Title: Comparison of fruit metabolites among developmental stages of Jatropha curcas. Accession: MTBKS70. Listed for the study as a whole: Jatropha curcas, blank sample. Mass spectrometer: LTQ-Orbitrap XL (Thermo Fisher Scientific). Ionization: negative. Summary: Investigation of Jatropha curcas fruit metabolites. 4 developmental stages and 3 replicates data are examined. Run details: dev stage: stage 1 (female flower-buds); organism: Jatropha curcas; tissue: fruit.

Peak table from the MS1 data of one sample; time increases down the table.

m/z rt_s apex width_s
1001.110 1243 4.6e5 10
630.049 1243 4.2e5 11
693.296 1243 3.7e5 9
806.088 1243 2.6e5 10
864.189 1243 2.2e5 12
479.249 1243 1.9e5 14
466.027 1243 1.7e5 15
1028.068 1243 1.6e5 12
871.109 1243 1.5e5 5
461.166 1245 7.6e5 7
1261.105 1245 7.2e5 11
801.078 1245 5.0e5 15
563.140 1245 2.9e5 10
287.150 1245 2.3e5 9
543.022 1245 2.2e5 22
704.057 1245 2.1e5 9
1119.078 1245 1.8e5 12
1134.586 1245 1.5e5 9
307.139 1247 1.1e6 7
451.087 1247 9.4e5 7
1087.053 1247 5.9e5 10
564.028 1247 2.0e5 9
542.033 1247 1.8e5 14
456.199 1247 1.8e5 17
1156.079 1247 1.6e5 9
1147.575 1247 1.4e5 9
600.027 1247 1.3e5 9
1147.073 1249 7.0e5 9
755.239 1249 4.8e5 9
1389.133 1249 4.3e5 9
300.192 1249 2.4e5 7
509.223 1249 2.0e5 15
1058.580 1249 1.4e5 10
605.041 1249 1.3e5 15
671.055 1250 2.0e5 15
748.292 1250 1.8e5 7
1343.793 1252 6.9e5 8
449.098 1252 6.5e5 13
510.088 1252 6.2e5 13
1254.187 1252 5.8e5 8
1244.301 1252 2.1e5 10
1115.162 1252 2.0e5 8
447.079 1252 1.7e5 21
1478.237 1254 5.9e5 8
357.061 1254 5.0e5 13
931.169 1254 4.9e5 10
484.038 1254 2.8e5 15
785.192 1254 1.5e5 8
952.213 1255 8.7e5 8
819.197 1255 8.2e5 8
969.085 1255 6.7e5 10
1235.197 1255 1.7e5 8
371.098 1257 7.4e5 10
670.061 1257 3.4e5 15
447.075 1257 2.5e5 13
129.056 1257 2.0e5 15
512.226 1257 1.9e5 8
1379.145 1257 1.6e5 17
393.176 1258 1.0e6 8
1415.167 1258 9.1e5 8
1397.158 1258 3.8e5 8
742.285 1258 2.0e5 9
613.145 1258 1.6e5 9
429.153 1258 1.6e5 9
831.088 1260 9.6e5 9
587.139 1260 4.7e5 9
465.103 1260 2.5e5 9
781.182 1260 1.6e5 9
1191.118 1260 1.3e5 12
1323.106 1262 7.0e5 11
1182.112 1262 2.1e5 11
479.082 1262 2.0e5 11
330.138 1262 1.8e5 7
661.049 1264 1.2e6 9
1066.076 1264 1.0e6 14
652.043 1264 6.3e5 9
1145.087 1264 5.7e5 9
1136.081 1264 2.6e5 9
684.052 1264 2.3e5 9
630.048 1264 2.0e5 11
1129.060 1264 1.9e5 12
476.041 1264 1.8e5 9
1048.567 1264 1.6e5 14
451.022 1265 3.4e5 30
1057.573 1265 2.2e5 12
593.015 1265 1.8e5 28
377.181 1265 1.4e5 14
965.089 1267 1.2e6 11
785.213 1267 1.1e6 9
831.219 1267 5.7e5 9
433.171 1267 2.9e5 9
495.150 1267 2.8e5 9
1342.171 1267 1.5e5 9
465.521 1269 1.2e6 30
481.098 1269 3.3e5 9
823.076 1271 5.2e5 10
577.155 1271 2.0e5 8
463.218 1271 1.8e5 9
166.998 1271 1.8e5 41
1136.208 1271 1.8e5 12
1262.131 1271 1.7e5 7
1361.121 1272 3.7e5 10
1352.115 1272 3.6e5 12
877.084 1272 3.4e5 10
1343.111 1272 3.1e5 12
1271.135 1272 2.2e5 7
983.098 1272 1.9e5 8
1335.103 1272 1.5e5 7
787.130 1272 1.4e5 7
451.524 1274 1.8e5 30
1141.622 1274 1.4e5 21
937.094 1276 5.3e5 9
1415.085 1276 3.5e5 21
968.572 1276 3.2e5 24
468.043 1276 3.0e5 9
506.033 1276 2.6e5 28
1406.580 1276 2.0e5 16
544.252 1276 1.5e5 10
958.063 1278 9.1e5 26
1433.095 1278 8.9e5 23
949.560 1278 5.9e5 28
1442.101 1278 3.8e5 21
456.014 1278 2.4e5 28
1003.045 1278 2.2e5 36
1316.177 1278 2.1e5 36
1424.089 1279 5.3e5 26
617.114 1279 1.9e5 10
501.019 1279 1.5e5 26
1142.124 1279 1.5e5 12
1187.037 1279 1.5e5 25
1451.103 1279 1.5e5 21
479.249 1279 1.4e5 19
1111.110 1281 4.3e5 11
555.051 1281 2.6e5 11
649.104 1281 2.4e5 15
1407.084 1281 1.4e5 11
925.094 1283 5.9e5 16
1397.567 1283 2.0e5 12
355.212 1283 1.4e5 11
1212.123 1285 9.5e5 9
979.213 1285 7.3e5 9
1203.118 1285 3.2e5 9
1457.179 1285 3.2e5 9
973.141 1285 2.3e5 9
457.171 1285 1.8e5 9
1194.112 1285 1.5e5 11
1439.167 1285 1.4e5 9
511.108 1286 8.0e5 11
838.213 1286 7.2e5 9
709.072 1286 4.8e5 11
1311.131 1286 4.2e5 9
250.072 1286 3.5e5 11
525.080 1286 3.4e5 11
381.132 1286 2.5e5 7
827.094 1286 2.0e5 9
955.214 1286 1.8e5 9
1057.071 1288 3.9e5 13
967.037 1288 3.2e5 37
153.019 1288 3.1e5 11
609.145 1288 3.0e5 9
1101.068 1288 2.6e5 13
967.108 1288 1.5e5 37
983.099 1288 1.3e5 11
1066.076 1290 1.0e6 15
573.033 1290 4.9e5 19
551.038 1290 2.3e5 19
1048.065 1290 1.4e5 19
755.203 1292 9.5e5 9
319.046 1292 7.0e5 9
1165.585 1292 5.8e5 11
801.209 1292 5.3e5 9
564.028 1292 5.3e5 15
1129.061 1292 4.8e5 13
1147.073 1292 4.8e5 15
433.113 1292 2.4e5 28
365.051 1292 2.2e5 11
1201.062 1292 2.0e5 17
539.249 1292 1.6e5 11
981.083 1294 2.9e5 15
333.025 1294 1.9e5 8
509.223 1296 9.8e5 10
441.082 1296 4.2e5 11
869.346 1296 2.7e5 8
573.535 1296 2.6e5 17
417.082 1296 1.8e5 8
463.218 1296 1.6e5 10
551.540 1296 1.6e5 8
954.093 1298 3.5e5 10
319.093 1298 2.2e5 10
1128.093 1298 2.0e5 13
377.181 1300 7.2e5 8
697.211 1300 3.7e5 20
923.079 1300 1.9e5 11
855.234 1300 1.8e5 9
692.093 1300 1.6e5 9
747.177 1300 1.5e5 9
391.161 1301 8.3e5 15
207.060 1301 7.1e5 23
901.240 1301 5.3e5 9
951.075 1301 3.7e5 18
221.045 1301 2.0e5 9
440.928 1301 1.9e5 20
433.207 1301 1.7e5 11
438.931 1301 1.6e5 23
350.098 1301 1.4e5 23
193.035 1301 1.4e5 73
394.107 1303 6.9e5 21
349.105 1303 5.9e5 28
568.071 1303 5.0e5 21
225.113 1303 5.0e5 14
511.108 1303 3.7e5 13
1145.685 1303 3.7e5 27
793.330 1303 3.1e5 7
876.328 1303 2.0e5 27
1178.429 1303 1.5e5 21
219.014 1303 1.4e5 49
462.043 1303 1.4e5 25
649.103 1305 3.6e5 10
1255.096 1305 3.5e5 18
413.158 1305 2.8e5 13
1035.076 1305 1.9e5 15
1291.116 1305 1.7e5 7
548.140 1305 1.4e5 11
567.171 1307 4.1e5 9
627.044 1307 2.5e5 12
653.171 1307 2.4e5 9
1147.371 1307 2.4e5 7
243.124 1309 6.8e5 9
171.066 1309 3.3e5 14
831.125 1309 2.0e5 8
635.080 1309 2.0e5 9
1193.261 1309 1.7e5 6
948.213 1309 1.5e5 9
1187.308 1310 8.1e5 6
519.113 1310 7.4e5 8
942.259 1310 7.1e5 6
566.043 1310 4.7e5 8
629.127 1310 4.3e5 6
813.119 1310 4.2e5 6
565.119 1310 2.6e5 8
833.250 1310 2.6e5 6
903.331 1310 2.5e5 6
544.048 1310 2.5e5 10
656.146 1310 1.4e5 8
1017.208 1312 6.0e5 10
477.139 1312 3.5e5 11
1181.298 1312 2.3e5 6
603.098 1312 1.8e5 6
447.186 1312 1.6e5 8
671.197 1313 7.4e5 8
405.176 1313 3.5e5 9
453.197 1313 2.7e5 9
683.255 1313 2.4e5 8
1087.573 1313 1.7e5 8
951.218 1313 1.6e5 8
617.114 1313 1.4e5 9
1019.245 1315 1.0e6 8
531.244 1315 8.4e5 9
651.067 1315 7.8e5 13
999.334 1315 5.5e5 6
190.051 1315 4.9e5 9
953.307 1315 4.5e5 6
501.270 1315 3.5e5 11
622.156 1315 3.3e5 8
431.085 1315 1.6e5 9
603.205 1315 1.5e5 9
1031.209 1315 1.4e5 13
652.132 1315 1.4e5 14
982.183 1315 1.3e5 11
1295.308 1316 5.8e5 6
467.074 1316 5.0e5 13
899.180 1316 4.5e5 9
963.349 1316 4.2e5 8
1212.312 1316 3.6e5 9
895.323 1316 2.1e5 8
1080.259 1316 2.0e5 6
1049.256 1316 1.6e5 8
1371.215 1318 8.6e5 8
617.150 1318 8.2e5 11
477.103 1318 7.8e5 13
1333.260 1318 5.3e5 8
1371.717 1318 4.6e5 6
873.321 1318 2.3e5 10
1155.162 1320 8.0e5 6
939.611 1320 5.6e5 8
823.266 1320 3.7e5 9
579.036 1320 1.7e5 8
487.039 1320 1.6e5 10
1378.205 1320 1.5e5 8
703.092 1320 1.5e5 8
169.014 1321 5.9e5 11
1385.194 1321 4.7e5 13
1162.152 1321 3.2e5 8
643.606 1321 2.2e5 13
946.100 1321 1.9e5 6
1153.148 1321 1.5e5 9
935.078 1323 1.1e6 13
391.160 1323 1.0e6 8
692.093 1323 9.3e5 8
509.223 1323 7.5e5 16
1101.068 1323 3.9e5 13
458.030 1323 2.1e5 8
453.038 1323 1.7e5 6
953.590 1323 1.7e5 6
511.108 1324 9.0e5 9
1169.141 1324 3.0e5 9
559.036 1324 2.4e5 11
989.065 1324 2.2e5 9
1385.695 1326 3.8e5 6
943.214 1326 1.7e5 11
449.108 1327 6.3e5 8
908.146 1327 5.8e5 16
683.255 1327 1.9e5 11
311.056 1329 1.1e6 13
1340.251 1329 6.1e5 8
1124.198 1329 6.1e5 12
899.179 1329 3.4e5 13
881.213 1329 2.8e5 8
431.083 1329 2.4e5 10
521.093 1329 1.9e5 13
431.075 1329 1.5e5 13
341.066 1331 4.4e5 12
494.094 1331 4.0e5 7
1083.173 1331 2.7e5 10
1298.317 1331 1.8e5 7
1037.757 1331 1.6e5 7
1212.312 1333 3.7e5 12
431.080 1333 1.8e5 23
441.197 1334 6.0e5 10
925.203 1334 4.6e5 8
541.249 1334 4.4e5 13
1117.099 1334 1.5e5 20
981.083 1338 6.6e5 12
963.072 1338 2.2e5 10
1165.084 1339 4.1e5 27
1119.079 1339 2.4e5 15
949.057 1339 1.9e5 17
475.050 1339 1.6e5 18
433.113 1339 1.6e5 8
1166.582 1339 1.5e5 8
559.035 1341 2.4e5 15
1101.569 1341 1.7e5 44
543.040 1343 7.6e5 32
407.192 1343 7.3e5 10
395.192 1343 3.1e5 10
570.067 1343 2.7e5 17
627.161 1343 2.5e5 9
377.181 1343 2.5e5 7
839.297 1343 1.6e5 8
550.030 1344 4.6e5 10
756.301 1344 4.0e5 9
587.151 1344 3.2e5 14
601.119 1344 3.0e5 10
443.168 1344 2.8e5 9
787.099 1344 2.6e5 22
261.134 1344 2.4e5 36
582.038 1344 1.5e5 20
552.046 1346 5.2e5 49
393.046 1346 2.2e5 24
879.198 1348 3.6e5 10
206.082 1348 1.6e5 12
796.202 1349 9.9e5 10
667.062 1349 6.9e5 10
979.344 1349 6.0e5 8
483.069 1349 5.8e5 10
861.245 1349 5.4e5 8
698.171 1349 1.4e5 7
931.168 1349 1.4e5 7
911.187 1351 1.2e6 7
335.040 1351 3.5e5 10
510.088 1351 3.4e5 10
877.240 1351 2.0e5 7
1133.095 1351 1.6e5 32
755.182 1353 3.9e5 10
435.129 1353 3.9e5 8
477.067 1353 3.3e5 8
927.182 1353 2.5e5 7
683.056 1353 1.6e5 8
1179.100 1354 9.3e5 10
431.155 1354 4.1e5 8
461.108 1354 3.3e5 10
393.176 1354 3.0e5 9
812.196 1354 2.9e5 8
725.171 1354 1.5e5 8
1141.120 1356 5.3e5 10
623.160 1356 3.2e5 9
629.041 1356 1.6e5 12
544.043 1356 1.5e5 29
511.108 1358 7.1e5 10
201.113 1358 2.3e5 12
1187.140 1358 1.8e5 49
227.129 1358 1.6e5 17
594.248 1358 1.5e5 9
377.181 1360 2.3e5 10
395.191 1361 3.9e5 9
744.300 1361 1.7e5 9
523.108 1363 5.3e5 9
790.191 1363 5.2e5 10
169.014 1363 4.5e5 17
826.212 1363 4.4e5 10
